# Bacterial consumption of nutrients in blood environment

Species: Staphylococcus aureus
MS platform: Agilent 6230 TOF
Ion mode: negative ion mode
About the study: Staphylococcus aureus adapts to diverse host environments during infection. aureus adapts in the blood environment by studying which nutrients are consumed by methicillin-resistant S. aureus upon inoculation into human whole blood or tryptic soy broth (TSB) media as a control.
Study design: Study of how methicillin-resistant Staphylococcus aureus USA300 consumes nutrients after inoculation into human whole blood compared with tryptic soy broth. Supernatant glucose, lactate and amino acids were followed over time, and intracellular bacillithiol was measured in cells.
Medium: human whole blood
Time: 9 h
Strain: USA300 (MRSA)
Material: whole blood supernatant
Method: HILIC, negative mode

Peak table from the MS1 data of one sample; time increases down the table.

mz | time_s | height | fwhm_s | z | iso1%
217.022 | 711 | 1.1e4 | 9 | - | -
192.938 | 711 | 1.1e4 | 7 | - | -
192.974 | 711 | 9.6e3 | 22 | - | -
792.865 | 711 | 6.5e3 | 33 | - | -
514.892 | 712 | 6.1e3 | 70 | - | -
81.978 | 712 | 6.1e3 | 112 | - | -
339.218 | 713 | 1.6e4 | 25 | - | -
135.970 | 714 | 2.9e4 | 151 | - | -
240.094 | 714 | 1.1e4 | 13 | - | -
549.079 | 714 | 9.1e3 | 42 | - | -
394.893 | 714 | 8.6e3 | 22 | - | -
133.989 | 714 | 6.3e3 | 17 | - | -
459.216 | 714 | 6.3e3 | 14 | - | -
302.919 | 714 | 6.2e3 | 6 | - | -
259.077 | 715 | 1.6e4 | 6 | - | -
327.065 | 715 | 1.0e4 | 9 | 1 | 32
291.025 | 715 | 8.1e3 | 6 | - | -
150.947 | 715 | 6.9e3 | 18 | - | -
161.968 | 715 | 6.8e3 | 17 | - | -
479.015 | 715 | 6.1e3 | 16 | - | -
134.948 | 716 | 2.0e4 | 15 | - | -
190.929 | 716 | 1.9e4 | 16 | - | -
222.954 | 716 | 1.5e4 | 29 | - | -
294.951 | 716 | 1.4e4 | 9 | - | -
286.948 | 716 | 8.9e3 | 6 | - | -
293.051 | 716 | 7.0e3 | 5 | - | -
206.956 | 717 | 3.1e4 | 12 | - | -
153.973 | 717 | 2.5e4 | 20 | - | -
275.054 | 717 | 1.7e4 | 7 | - | -
300.924 | 717 | 1.5e4 | 9 | - | -
148.952 | 717 | 1.4e4 | 33 | - | -
198.962 | 717 | 1.2e4 | 33 | - | -
318.916 | 717 | 1.1e4 | 13 | - | -
411.029 | 717 | 1.0e4 | 10 | - | -
343.044 | 717 | 1.0e4 | 8 | - | -
473.000 | 717 | 9.9e3 | 7 | - | -
238.944 | 717 | 9.8e3 | 4 | - | -
268.941 | 717 | 8.5e3 | 6 | - | -
330.924 | 717 | 8.3e3 | 16 | - | -
389.036 | 717 | 6.6e3 | 7 | - | -
215.958 | 717 | 6.6e3 | 14 | - | -
172.940 | 718 | 2.5e4 | 11 | - | -
128.967 | 718 | 2.4e4 | 11 | - | -
240.944 | 718 | 1.8e4 | 6 | - | -
258.928 | 718 | 1.7e4 | 11 | - | -
316.927 | 718 | 1.1e4 | 9 | - | -
405.013 | 718 | 7.0e3 | 8 | - | -
298.935 | 718 | 6.9e3 | 17 | - | -
103.976 | 719 | 3.0e4 | 17 | - | -
308.932 | 719 | 7.5e3 | 7 | - | -
342.922 | 719 | 6.7e3 | 11 | - | -
215.014 | 720 | 1.9e4 | 16 | - | -
495.302 | 720 | 1.7e4 | 14 | - | -
121.943 | 720 | 1.2e4 | 17 | - | -
216.944 | 720 | 1.1e4 | 6 | - | -
326.911 | 720 | 9.0e3 | 18 | - | -
522.321 | 720 | 6.6e3 | 13 | 1 | 49
1021.606 | 721 | 1.0e4 | 7 | - | -
191.944 | 721 | 8.2e3 | 29 | - | -
497.301 | 721 | 7.7e3 | 15 | 1 | 39
111.863 | 722 | 9.5e3 | 8 | - | -
128.877 | 723 | 9.5e3 | 11 | - | -
528.866 | 723 | 6.6e3 | 12 | - | -
164.835 | 724 | 2.8e4 | 10 | - | -
570.844 | 724 | 1.4e4 | 59 | - | -
586.823 | 724 | 8.2e3 | 62 | - | -
320.889 | 724 | 8.1e3 | 6 | - | -
638.827 | 724 | 7.7e3 | 9 | - | -
496.306 | 724 | 7.3e3 | 18 | - | -
187.860 | 724 | 7.1e3 | 11 | - | -
362.874 | 724 | 6.5e3 | 10 | - | -
346.899 | 724 | 6.4e3 | 9 | - | -
268.937 | 724 | 6.2e3 | 15 | - | -
622.823 | 724 | 6.1e3 | 7 | - | -
339.200 | 725 | 9.2e3 | 8 | - | -
508.868 | 725 | 8.3e3 | 53 | - | -
424.896 | 725 | 7.9e3 | 10 | - | -
334.919 | 725 | 6.9e3 | 12 | - | -
456.863 | 725 | 6.9e3 | 18 | - | -
284.931 | 726 | 2.0e4 | 95 | - | -
126.880 | 726 | 1.6e4 | 11 | - | -
169.872 | 726 | 8.8e3 | 14 | - | -
580.818 | 726 | 6.2e3 | 74 | - | -
171.834 | 728 | 2.2e4 | 28 | - | -
388.879 | 728 | 1.0e4 | 40 | - | -
188.892 | 729 | 2.6e4 | 8 | - | -
246.852 | 729 | 1.8e4 | 14 | - | -
192.888 | 729 | 1.5e4 | 6 | - | -
192.922 | 729 | 9.1e3 | 5 | - | -
328.754 | 729 | 7.3e3 | 4 | - | -
436.872 | 729 | 6.9e3 | 42 | - | -
190.888 | 730 | 2.3e4 | 8 | - | -
140.867 | 730 | 2.0e4 | 15 | - | -
548.849 | 730 | 1.8e4 | 34 | - | -
250.847 | 730 | 1.4e4 | 25 | - | -
522.851 | 730 | 1.2e4 | 39 | - | -
326.755 | 730 | 1.0e4 | 4 | - | -
408.876 | 730 | 9.7e3 | 14 | - | -
195.854 | 730 | 8.1e3 | 14 | - | -
186.856 | 730 | 8.0e3 | 26 | - | -
324.759 | 730 | 7.5e3 | 4 | - | -
199.849 | 730 | 7.3e3 | 11 | - | -
328.879 | 730 | 6.7e3 | 6 | - | -
289.937 | 731 | 2.2e4 | 35 | - | -
197.853 | 731 | 9.6e3 | 8 | - | -
470.897 | 731 | 7.3e3 | 17 | - | -
550.850 | 731 | 6.1e3 | 23 | - | -
684.814 | 731 | 6.0e3 | 13 | - | -
1038.003 | 732 | 9.0e3 | 24 | - | -
243.947 | 732 | 6.4e3 | 65 | - | -
262.933 | 733 | 1.2e4 | 30 | - | -
273.959 | 733 | 1.1e4 | 13 | - | -
532.868 | 733 | 9.2e3 | 32 | - | -
574.846 | 733 | 6.4e3 | 22 | - | -
356.921 | 734 | 2.2e4 | 71 | 1 | 27
160.975 | 734 | 2.1e4 | 66 | - | -
402.912 | 734 | 1.6e4 | 36 | 1 | 39
392.895 | 734 | 1.3e4 | 78 | - | -
306.924 | 734 | 1.1e4 | 4 | - | -
420.892 | 734 | 9.6e3 | 47 | - | -
460.878 | 734 | 9.1e3 | 50 | - | -
658.818 | 734 | 6.7e3 | 49 | - | -
636.822 | 734 | 6.5e3 | 7 | - | -
486.878 | 736 | 2.0e4 | 45 | - | -
616.835 | 736 | 1.3e4 | 44 | - | -
148.947 | 736 | 9.5e3 | 10 | - | -
192.926 | 736 | 7.3e3 | 12 | - | -
638.822 | 736 | 6.2e3 | 12 | - | -
340.939 | 736 | 6.1e3 | 11 | - | -
549.849 | 736 | 5.9e3 | 34 | - | -
294.885 | 737 | 1.3e4 | 46 | - | -
278.909 | 737 | 1.2e4 | 32 | - | -
132.950 | 737 | 1.0e4 | 8 | - | -
590.835 | 737 | 9.9e3 | 47 | - | -
132.919 | 737 | 9.8e3 | 8 | - | -
678.806 | 737 | 7.6e3 | 43 | - | -
488.874 | 738 | 6.3e3 | 48 | - | -
528.860 | 739 | 7.0e3 | 45 | - | -
1037.989 | 740 | 1.1e4 | 5 | - | -
674.802 | 740 | 9.3e3 | 56 | - | -
632.815 | 741 | 1.7e4 | 40 | - | -
606.817 | 741 | 1.5e4 | 47 | 1 | 24
258.936 | 741 | 1.4e4 | 11 | - | -
408.872 | 741 | 1.3e4 | 30 | - | -
542.838 | 741 | 6.4e3 | 20 | - | -
560.824 | 741 | 6.3e3 | 29 | - | -
804.756 | 741 | 6.1e3 | 48 | - | -
144.921 | 742 | 1.4e4 | 10 | - | -
476.858 | 742 | 1.4e4 | 61 | - | -
492.838 | 742 | 6.6e3 | 5 | - | -
308.925 | 743 | 1.3e4 | 7 | - | -
1022.660 | 743 | 8.3e3 | 6 | - | -
762.771 | 743 | 7.0e3 | 43 | - | -
502.858 | 744 | 2.8e4 | 44 | - | -
736.773 | 744 | 8.7e3 | 41 | - | -
648.797 | 744 | 7.6e3 | 41 | - | -
622.811 | 744 | 6.8e3 | 32 | - | -
136.989 | 744 | 6.3e3 | 11 | - | -
564.829 | 745 | 2.0e4 | 33 | 1 | 22
652.807 | 745 | 8.8e3 | 40 | - | -
700.800 | 745 | 8.3e3 | 47 | - | -
518.839 | 745 | 8.0e3 | 26 | - | -
330.918 | 745 | 6.5e3 | 13 | - | -
438.868 | 745 | 6.1e3 | 42 | - | -
538.831 | 746 | 1.5e4 | 36 | 1 | 25
694.788 | 746 | 8.8e3 | 35 | - | -
668.791 | 746 | 8.6e3 | 38 | - | -
146.900 | 746 | 7.1e3 | 14 | - | -
198.922 | 748 | 7.9e3 | 14 | - | -
278.912 | 749 | 9.1e3 | 17 | - | -
308.927 | 751 | 1.3e4 | 10 | - | -
190.927 | 751 | 1.3e4 | 6 | - | -
626.813 | 751 | 6.2e3 | 8 | - | -
248.855 | 753 | 8.1e3 | 5 | - | -
638.826 | 754 | 8.4e3 | 12 | - | -
182.974 | 754 | 7.6e3 | 6 | - | -
518.843 | 754 | 7.5e3 | 27 | - | -
720.791 | 754 | 7.2e3 | 45 | - | -
516.848 | 754 | 7.1e3 | 29 | - | -
610.825 | 754 | 6.7e3 | 27 | - | -
412.892 | 757 | 1.2e4 | 39 | - | -
542.846 | 757 | 6.7e3 | 47 | - | -
396.910 | 758 | 6.2e3 | 17 | - | -
386.896 | 759 | 1.2e4 | 42 | - | -
110.984 | 760 | 1.4e4 | 32 | - | -
440.886 | 761 | 1.4e4 | 80 | - | -
480.874 | 761 | 6.2e3 | 20 | - | -
378.139 | 762 | 8.9e3 | 12 | - | -
136.985 | 763 | 1.1e4 | 17 | - | -
202.961 | 763 | 1.1e4 | 10 | - | -
258.938 | 764 | 1.5e4 | 25 | - | -
205.958 | 764 | 1.0e4 | 66 | - | -
294.943 | 764 | 8.9e3 | 38 | - | -
482.872 | 764 | 8.2e3 | 18 | - | -
394.894 | 764 | 6.0e3 | 36 | - | -
456.869 | 764 | 6.0e3 | 47 | - | -
190.953 | 765 | 1.5e4 | 25 | - | -
136.989 | 765 | 1.0e4 | 13 | - | -
424.897 | 765 | 8.1e3 | 20 | - | -
184.951 | 765 | 7.0e3 | 21 | - | -
